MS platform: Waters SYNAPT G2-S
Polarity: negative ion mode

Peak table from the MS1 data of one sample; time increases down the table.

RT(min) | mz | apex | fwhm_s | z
0.76 | 145.062 | 6.4e2 | 17 | -
0.85 | 124.007 | 1.7e3 | 17 | -
0.85 | 115.004 | 1.5e3 | 13 | -
0.85 | 247.040 | 1.0e3 | 29 | -
0.85 | 141.019 | 9.6e2 | 29 | -
0.91 | 339.090 | 1.5e3 | 33 | -
0.99 | 109.029 | 1.6e3 | 17 | -
0.99 | 253.919 | 1.1e3 | 28 | -
0.99 | 258.991 | 7.4e2 | 25 | -
0.99 | 152.895 | 7.4e2 | 25 | -
0.99 | 463.101 | 5.8e2 | 17 | -
0.99 | 382.970 | 3.0e2 | 20 | -
1.04 | 354.932 | 1.6e3 | 17 | -
1.04 | 213.001 | 1.4e3 | 17 | -
1.04 | 151.026 | 1.3e3 | 20 | -
1.04 | 199.941 | 1.2e3 | 20 | -
1.04 | 228.940 | 1.2e3 | 17 | -
1.04 | 160.061 | 7.4e2 | 29 | -
1.04 | 155.951 | 5.2e2 | 15 | -
1.04 | 552.093 | 4.8e2 | 15 | -
1.10 | 292.959 | 1.1e3 | 25 | -
1.10 | 280.988 | 9.2e2 | 15 | -
1.10 | 423.995 | 8.5e2 | 20 | -
1.10 | 284.089 | 6.2e2 | 25 | -
1.10 | 270.959 | 6.0e2 | 23 | -
1.10 | 151.001 | 5.3e2 | 20 | -
1.10 | 180.912 | 5.1e2 | 45 | -
1.10 | 369.041 | 2.9e2 | 25 | -
1.18 | 301.054 | 1.7e3 | 28 | -
1.18 | 440.011 | 1.3e3 | 16 | -
1.18 | 461.995 | 1.3e3 | 13 | -
1.18 | 231.033 | 1.0e3 | 20 | -
1.18 | 291.017 | 9.9e2 | 16 | -
1.18 | 245.093 | 7.8e2 | 16 | -
1.18 | 485.083 | 6.8e2 | 16 | -
1.18 | 289.086 | 4.6e2 | 32 | -
1.24 | 286.103 | 1.7e3 | 16 | -
1.24 | 245.114 | 1.3e3 | 16 | -
1.24 | 287.040 | 9.3e2 | 16 | -
1.24 | 187.024 | 6.5e2 | 21 | -
1.24 | 234.002 | 3.1e2 | 20 | -
1.24 | 502.052 | 2.3e2 | 32 | -
1.32 | 127.051 | 1.3e3 | 16 | -
1.32 | 267.095 | 8.3e2 | 16 | -
1.32 | 174.076 | 7.7e2 | 16 | -
1.32 | 301.056 | 6.8e2 | 36 | -
1.32 | 463.015 | 5.5e2 | 32 | -
1.38 | 289.056 | 1.2e3 | 16 | -
1.38 | 109.029 | 1.0e3 | 25 | -
1.38 | 254.918 | 7.8e2 | 16 | -
1.38 | 168.029 | 7.7e2 | 25 | -
1.38 | 186.929 | 7.1e2 | 36 | -
1.38 | 145.930 | 6.6e2 | 33 | -
1.38 | 172.061 | 6.4e2 | 28 | -
1.46 | 346.052 | 1.6e3 | 15 | -
1.46 | 250.039 | 9.0e2 | 16 | -
1.46 | 129.056 | 8.5e2 | 15 | -
1.46 | 146.024 | 8.1e2 | 36 | -
1.46 | 414.040 | 5.4e2 | 23 | -
1.46 | 384.026 | 4.6e2 | 15 | -
1.46 | 130.087 | 4.1e2 | 20 | -
1.51 | 108.045 | 1.7e3 | 16 | -
1.51 | 135.030 | 1.7e3 | 16 | -
1.51 | 102.056 | 1.4e3 | 20 | -
1.51 | 163.026 | 1.3e3 | 20 | -
1.51 | 210.038 | 1.2e3 | 20 | -
1.51 | 171.027 | 7.5e2 | 20 | -
1.51 | 212.054 | 7.3e2 | 20 | -
1.51 | 259.129 | 5.2e2 | 20 | -
1.51 | 433.032 | 3.3e2 | 25 | -
1.57 | 103.040 | 1.6e3 | 20 | -
1.57 | 317.049 | 1.2e3 | 32 | -
1.57 | 271.092 | 1.2e3 | 25 | -
1.57 | 260.001 | 1.1e3 | 36 | -
1.57 | 174.955 | 9.0e2 | 36 | -
1.65 | 234.990 | 1.6e3 | 16 | -
1.65 | 451.104 | 1.4e3 | 15 | -
1.65 | 503.068 | 1.2e3 | 12 | -
1.65 | 300.984 | 8.1e2 | 20 | -
1.71 | 310.116 | 1.1e3 | 13 | -
1.71 | 307.047 | 1.0e3 | 16 | -
1.71 | 294.064 | 6.7e2 | 32 | -
1.79 | 259.985 | 5.2e2 | 17 | -
1.85 | 445.097 | 1.6e3 | 13 | -
1.85 | 246.097 | 1.4e3 | 29 | -
1.93 | 333.079 | 1.5e3 | 25 | -
1.93 | 183.029 | 1.3e3 | 12 | -
1.99 | 366.083 | 1.7e3 | 32 | -
1.99 | 275.113 | 1.5e3 | 20 | -
1.99 | 231.087 | 1.2e3 | 41 | -
1.99 | 420.195 | 7.9e2 | 37 | -
2.05 | 391.124 | 1.3e3 | 20 | -
2.05 | 307.139 | 1.2e3 | 16 | -
2.05 | 413.107 | 1.2e3 | 25 | -
2.13 | 119.050 | 1.4e3 | 24 | -
2.13 | 445.170 | 1.4e3 | 46 | -
2.13 | 116.072 | 1.2e3 | 29 | -
2.13 | 209.044 | 9.8e2 | 37 | -
2.13 | 171.066 | 8.6e2 | 32 | -
2.13 | 201.077 | 7.0e2 | 17 | -
2.19 | 257.102 | 1.1e3 | 58 | -
2.27 | 351.148 | 1.5e3 | 37 | -
2.27 | 169.014 | 1.3e3 | 36 | -
2.41 | 103.004 | 1.7e3 | 34 | -
2.41 | 349.132 | 1.5e3 | 46 | -
2.41 | 461.200 | 1.1e3 | 32 | -
2.41 | 320.116 | 7.9e2 | 72 | -
2.41 | 185.082 | 7.8e2 | 32 | -
2.41 | 331.175 | 6.4e2 | 34 | -
2.47 | 329.160 | 1.0e3 | 25 | -
2.47 | 345.118 | 9.5e2 | 37 | -
2.47 | 271.154 | 7.6e2 | 29 | -
2.47 | 459.185 | 7.2e2 | 29 | -
2.53 | 400.127 | 1.4e3 | 37 | -
2.53 | 473.201 | 5.8e2 | 17 | -
2.61 | 227.129 | 1.5e3 | 32 | -
2.61 | 157.014 | 1.4e3 | 82 | -
2.67 | 331.139 | 1.6e3 | 42 | -
3.00 | 547.147 | 8.5e2 | 40 | -
3.00 | 435.185 | 7.3e2 | 48 | -
3.08 | 245.012 | 1.3e3 | 20 | -
3.08 | 427.160 | 1.2e3 | 17 | -
3.08 | 315.180 | 7.6e2 | 28 | -
3.08 | 257.139 | 6.4e2 | 33 | -
3.08 | 473.101 | 4.0e2 | 17 | -
3.08 | 293.100 | 3.5e2 | 25 | -
3.14 | 325.036 | 1.6e3 | 17 | -
3.14 | 164.071 | 1.5e3 | 33 | -
3.14 | 241.108 | 1.4e3 | 32 | -
3.14 | 425.143 | 1.4e3 | 41 | 1
3.14 | 331.137 | 1.1e3 | 12 | -
3.14 | 391.141 | 1.0e3 | 20 | -
3.14 | 457.170 | 1.0e3 | 17 | -
3.14 | 301.165 | 9.4e2 | 28 | -
3.14 | 111.008 | 7.2e2 | 25 | -
3.14 | 223.096 | 5.9e2 | 37 | -
3.14 | 421.207 | 5.3e2 | 25 | -
3.14 | 459.186 | 4.7e2 | 37 | -
3.14 | 117.929 | 3.9e2 | 48 | -
3.22 | 181.087 | 1.7e3 | 25 | -
3.22 | 443.154 | 1.5e3 | 25 | -
3.22 | 149.061 | 1.2e3 | 20 | -
3.22 | 335.121 | 9.2e2 | 17 | -
3.22 | 199.134 | 6.3e2 | 53 | -
3.22 | 444.195 | 4.4e2 | 25 | -
3.22 | 491.211 | 4.1e2 | 17 | -
3.22 | 193.086 | 3.3e2 | 24 | -
3.22 | 387.127 | 2.5e2 | 37 | -
3.28 | 205.049 | 1.4e3 | 37 | -
3.28 | 497.199 | 1.3e3 | 37 | -
3.28 | 433.114 | 1.2e3 | 28 | -
3.28 | 384.136 | 1.2e3 | 50 | -
3.28 | 309.131 | 9.1e2 | 24 | -
3.28 | 455.153 | 6.6e2 | 24 | -
3.28 | 203.128 | 5.8e2 | 25 | -
3.28 | 186.114 | 5.2e2 | 24 | -
3.28 | 267.085 | 4.9e2 | 24 | -
3.36 | 269.103 | 1.6e3 | 12 | -
3.36 | 255.123 | 1.5e3 | 33 | -
3.36 | 128.035 | 1.0e3 | 28 | -
3.36 | 251.090 | 9.2e2 | 28 | -
3.36 | 256.119 | 6.5e2 | 40 | -
3.36 | 539.081 | 5.3e2 | 20 | -
3.36 | 215.129 | 4.9e2 | 45 | -
3.42 | 471.184 | 1.4e3 | 25 | -
3.42 | 461.157 | 1.3e3 | 41 | -
3.42 | 313.165 | 1.2e3 | 28 | -
3.42 | 193.051 | 1.2e3 | 37 | -
3.42 | 239.128 | 1.1e3 | 20 | -
3.42 | 317.159 | 6.1e2 | 37 | -
3.48 | 253.106 | 1.6e3 | 48 | -
3.48 | 325.093 | 1.5e3 | 20 | -
3.48 | 162.022 | 1.4e3 | 28 | -
3.48 | 366.060 | 1.2e3 | 25 | -
3.48 | 273.133 | 5.3e2 | 28 | -
3.48 | 461.071 | 3.3e2 | 33 | -
3.56 | 269.139 | 1.3e3 | 43 | -
3.56 | 455.099 | 1.3e3 | 45 | -
3.56 | 440.137 | 1.2e3 | 25 | -
3.56 | 405.117 | 7.3e2 | 28 | -
3.56 | 493.170 | 7.3e2 | 48 | -
3.56 | 419.154 | 4.6e2 | 45 | -
3.61 | 331.121 | 1.7e3 | 17 | -
3.61 | 131.037 | 1.5e3 | 23 | -
3.61 | 455.190 | 1.3e3 | 21 | -
3.61 | 285.171 | 1.3e3 | 23 | -
3.61 | 457.172 | 1.2e3 | 23 | -
3.61 | 297.170 | 6.4e2 | 17 | -
3.61 | 403.233 | 6.1e2 | 28 | -
3.61 | 318.138 | 5.7e2 | 23 | -
3.61 | 349.185 | 5.1e2 | 33 | -
3.69 | 225.113 | 1.3e3 | 17 | -
3.69 | 217.048 | 1.1e3 | 40 | -
3.69 | 297.097 | 9.9e2 | 20 | -
3.69 | 387.238 | 6.8e2 | 23 | -
3.69 | 332.116 | 6.4e2 | 45 | -
3.69 | 283.154 | 6.3e2 | 57 | -
3.69 | 377.180 | 5.7e2 | 35 | -
3.75 | 395.080 | 1.3e3 | 17 | -
3.75 | 407.191 | 1.1e3 | 23 | -
3.75 | 532.174 | 7.9e2 | 33 | -
3.75 | 515.208 | 7.9e2 | 28 | -
3.89 | 467.150 | 1.2e3 | 25 | -
3.89 | 267.122 | 1.1e3 | 20 | -
3.89 | 499.216 | 1.0e3 | 17 | -
3.89 | 311.148 | 8.9e2 | 17 | -
3.89 | 421.074 | 7.1e2 | 33 | -
3.89 | 457.206 | 5.6e2 | 41 | -
3.89 | 297.132 | 4.9e2 | 61 | -
3.89 | 407.135 | 4.6e2 | 28 | -
3.89 | 265.143 | 4.2e2 | 93 | -
3.95 | 479.115 | 1.6e3 | 20 | -
3.95 | 389.217 | 1.3e3 | 15 | -
3.95 | 291.123 | 6.6e2 | 28 | -
3.95 | 114.028 | 4.1e2 | 40 | -
3.95 | 361.186 | 3.7e2 | 32 | -
4.03 | 137.061 | 1.4e3 | 13 | -
4.03 | 477.232 | 6.5e2 | 28 | -
4.03 | 547.103 | 5.4e2 | 45 | -
4.03 | 387.130 | 5.0e2 | 40 | -
4.03 | 186.930 | 4.5e2 | 53 | -
4.08 | 309.131 | 1.2e3 | 16 | -
4.08 | 251.129 | 7.5e2 | 36 | -
4.08 | 331.176 | 6.8e2 | 45 | -
4.08 | 344.145 | 6.4e2 | 36 | -
4.08 | 273.172 | 5.8e2 | 36 | -
4.08 | 391.142 | 5.2e2 | 28 | -
4.08 | 607.235 | 5.0e2 | 28 | -
4.08 | 353.156 | 3.0e2 | 23 | -
4.08 | 339.867 | 2.5e2 | 48 | -
4.16 | 471.148 | 7.7e2 | 41 | -
4.16 | 249.075 | 6.7e2 | 36 | -
4.22 | 471.183 | 1.3e3 | 32 | -
4.22 | 491.149 | 7.6e2 | 25 | -
4.22 | 356.114 | 5.5e2 | 41 | -
4.22 | 223.097 | 4.9e2 | 33 | -
4.30 | 495.184 | 1.4e3 | 15 | -
4.30 | 421.109 | 1.2e3 | 35 | -
4.30 | 540.249 | 9.0e2 | 28 | -
4.30 | 555.133 | 6.5e2 | 20 | -
4.30 | 479.187 | 5.5e2 | 28 | -
4.36 | 445.171 | 1.0e3 | 16 | -
4.36 | 497.239 | 6.3e2 | 28 | -
4.36 | 475.159 | 5.1e2 | 25 | -
4.36 | 167.918 | 4.2e2 | 108 | -
4.36 | 397.861 | 3.6e2 | 35 | -
4.36 | 521.120 | 1.9e2 | 48 | -
4.42 | 427.120 | 1.7e3 | 20 | -
4.42 | 453.137 | 1.5e3 | 50 | -
4.42 | 439.159 | 9.0e2 | 25 | -
4.42 | 441.137 | 7.6e2 | 20 | -
4.42 | 475.217 | 6.4e2 | 16 | -
4.42 | 317.195 | 6.2e2 | 28 | -
4.42 | 209.118 | 6.1e2 | 85 | -
4.50 | 441.175 | 1.1e3 | 24 | -
4.50 | 411.127 | 1.0e3 | 24 | -
4.50 | 315.180 | 8.6e2 | 36 | -
4.50 | 301.164 | 3.4e2 | 25 | -
4.50 | 199.134 | 3.1e2 | 21 | -
4.50 | 475.120 | 2.7e2 | 33 | -
4.50 | 213.113 | 2.6e2 | 28 | -
4.56 | 491.213 | 9.7e2 | 20 | -
4.56 | 157.013 | 8.4e2 | 28 | -
4.64 | 425.180 | 1.6e3 | 21 | -
4.64 | 227.129 | 1.6e3 | 21 | -
4.64 | 334.133 | 1.2e3 | 45 | -
4.64 | 273.076 | 4.4e2 | 25 | -
4.69 | 495.145 | 1.7e3 | 28 | -
4.69 | 386.154 | 1.6e3 | 20 | -
4.69 | 305.101 | 1.0e3 | 20 | -
4.69 | 146.961 | 8.4e2 | 32 | -
4.69 | 563.131 | 8.0e2 | 15 | -
4.69 | 257.140 | 4.0e2 | 60 | -
4.69 | 135.045 | 3.3e2 | 23 | -
4.69 | 360.150 | 2.4e2 | 45 | -
4.77 | 201.113 | 1.4e3 | 28 | -
4.77 | 521.185 | 1.1e3 | 36 | -
4.77 | 277.166 | 7.5e2 | 28 | -
4.77 | 565.090 | 5.7e2 | 32 | -
4.83 | 367.135 | 1.7e3 | 20 | -
4.83 | 485.071 | 1.6e3 | 16 | -
4.83 | 405.110 | 1.3e3 | 20 | -
4.83 | 497.094 | 1.3e3 | 25 | -
4.83 | 285.133 | 1.3e3 | 16 | -
4.83 | 617.101 | 1.2e3 | 28 | -
4.83 | 287.149 | 7.3e2 | 16 | -
4.83 | 580.044 | 6.9e2 | 28 | -
4.83 | 255.122 | 5.7e2 | 33 | -
4.83 | 562.039 | 5.3e2 | 20 | -
4.83 | 543.099 | 5.3e2 | 33 | -
4.83 | 399.075 | 4.8e2 | 24 | -
4.83 | 555.072 | 4.0e2 | 32 | -
4.83 | 263.003 | 3.0e2 | 23 | -
4.89 | 541.262 | 9.9e2 | 15 | -
4.89 | 451.158 | 6.3e2 | 15 | -
4.89 | 339.866 | 4.3e2 | 64 | -
4.89 | 257.175 | 3.8e2 | 40 | -
4.89 | 146.937 | 3.6e2 | 40 | -
4.97 | 183.103 | 1.4e3 | 28 | -
4.97 | 137.097 | 8.9e2 | 49 | -
4.97 | 387.200 | 8.6e2 | 36 | -
4.97 | 471.221 | 8.1e2 | 33 | -
4.97 | 243.880 | 6.2e2 | 121 | -
4.97 | 259.181 | 4.0e2 | 33 | -
4.97 | 415.159 | 3.4e2 | 36 | -
4.97 | 352.854 | 2.5e2 | 51 | -
4.97 | 353.159 | 1.8e2 | 33 | -
5.03 | 388.169 | 1.1e3 | 32 | -
5.03 | 225.112 | 1.1e3 | 21 | -
5.03 | 239.128 | 9.9e2 | 35 | -
5.03 | 289.885 | 7.2e2 | 85 | -
5.03 | 333.190 | 5.6e2 | 40 | -
5.03 | 497.163 | 4.5e2 | 36 | -
5.03 | 310.930 | 4.3e2 | 153 | -
5.03 | 452.921 | 3.8e2 | 41 | -
5.03 | 111.009 | 3.1e2 | 68 | -
5.03 | 282.992 | 2.7e2 | 25 | -
5.03 | 493.205 | 2.6e2 | 25 | -
5.03 | 295.117 | 2.4e2 | 28 | -
5.03 | 365.886 | 2.3e2 | 48 | -
5.10 | 321.182 | 9.9e2 | 32 | -
5.10 | 447.186 | 9.6e2 | 16 | -
5.10 | 501.193 | 7.3e2 | 25 | -
5.10 | 401.080 | 6.9e2 | 28 | -
5.10 | 473.159 | 6.8e2 | 23 | -
5.16 | 301.071 | 1.7e3 | 25 | -
5.16 | 327.075 | 1.1e3 | 25 | -
5.16 | 429.134 | 5.9e2 | 16 | -
5.16 | 274.173 | 5.8e2 | 33 | -
5.16 | 346.132 | 5.6e2 | 15 | -
5.24 | 475.200 | 6.2e2 | 12 | -
5.24 | 240.903 | 2.9e2 | 73 | -
5.24 | 343.174 | 2.7e2 | 15 | -
5.24 | 210.949 | 2.4e2 | 25 | -
5.24 | 102.957 | 2.1e2 | 40 | -
5.30 | 443.190 | 1.6e3 | 20 | -
5.30 | 227.035 | 1.3e3 | 12 | -
5.30 | 151.923 | 1.0e3 | 60 | -
5.30 | 195.913 | 9.8e2 | 96 | -
5.30 | 429.140 | 5.5e2 | 23 | -
5.30 | 254.916 | 4.0e2 | 23 | -
5.30 | 375.877 | 3.9e2 | 16 | -
5.30 | 446.903 | 2.4e2 | 20 | -
5.36 | 130.966 | 1.5e3 | 73 | -
5.36 | 101.941 | 9.9e2 | 85 | -
5.36 | 316.947 | 9.8e2 | 64 | -
5.36 | 471.148 | 4.6e2 | 41 | -
5.36 | 378.917 | 4.4e2 | 53 | -
5.36 | 265.144 | 3.9e2 | 20 | -
5.36 | 317.879 | 3.8e2 | 68 | -
5.36 | 304.915 | 3.5e2 | 51 | -
5.36 | 186.939 | 3.3e2 | 36 | -
5.36 | 371.900 | 2.7e2 | 85 | -
5.44 | 235.926 | 1.5e3 | 73 | -
5.44 | 209.079 | 1.3e3 | 20 | -
5.44 | 180.973 | 8.5e2 | 56 | -
5.44 | 205.086 | 8.2e2 | 12 | -
5.44 | 341.157 | 7.7e2 | 36 | -
5.44 | 281.149 | 5.6e2 | 20 | -
5.44 | 384.934 | 5.1e2 | 68 | -
5.44 | 149.908 | 3.5e2 | 68 | -
5.44 | 557.211 | 2.9e2 | 23 | -
5.44 | 143.935 | 2.7e2 | 36 | -
5.49 | 242.943 | 7.9e2 | 116 | -
5.49 | 357.053 | 5.7e2 | 28 | -
5.49 | 397.859 | 4.2e2 | 68 | -
5.49 | 407.848 | 3.6e2 | 33 | -
5.57 | 541.129 | 8.1e2 | 20 | -
5.57 | 207.102 | 6.0e2 | 40 | -
5.57 | 207.931 | 4.7e2 | 138 | -
5.57 | 254.925 | 4.2e2 | 85 | -
5.63 | 449.201 | 1.6e3 | 16 | -
5.63 | 451.122 | 8.5e2 | 25 | -
5.63 | 477.218 | 5.7e2 | 20 | -
5.63 | 397.002 | 2.1e2 | 32 | -
5.71 | 387.190 | 8.1e2 | 33 | -
5.71 | 103.004 | 4.7e2 | 16 | -
5.71 | 146.939 | 3.7e2 | 36 | -
5.71 | 171.102 | 2.7e2 | 28 | -
5.71 | 211.908 | 2.1e2 | 53 | -
5.77 | 402.146 | 1.6e3 | 17 | -
5.77 | 386.152 | 1.5e3 | 20 | -
5.77 | 423.126 | 1.0e3 | 28 | -
5.77 | 519.144 | 5.6e2 | 35 | -
5.77 | 493.171 | 5.2e2 | 28 | -
5.77 | 194.906 | 5.0e2 | 15 | -
5.77 | 190.928 | 3.7e2 | 51 | -
5.83 | 145.062 | 1.4e3 | 20 | -
5.91 | 295.154 | 1.3e3 | 15 | -
5.91 | 391.160 | 1.2e3 | 40 | -
5.91 | 241.143 | 9.9e2 | 13 | -
5.91 | 495.184 | 6.7e2 | 44 | -
5.91 | 303.143 | 5.0e2 | 28 | -
5.96 | 471.184 | 1.6e3 | 24 | -
5.96 | 281.136 | 7.1e2 | 24 | -
5.96 | 335.170 | 5.9e2 | 37 | -
5.96 | 228.009 | 5.3e2 | 37 | -
5.96 | 341.160 | 3.5e2 | 20 | -
6.04 | 343.175 | 9.1e2 | 17 | -
6.04 | 435.223 | 7.6e2 | 37 | -
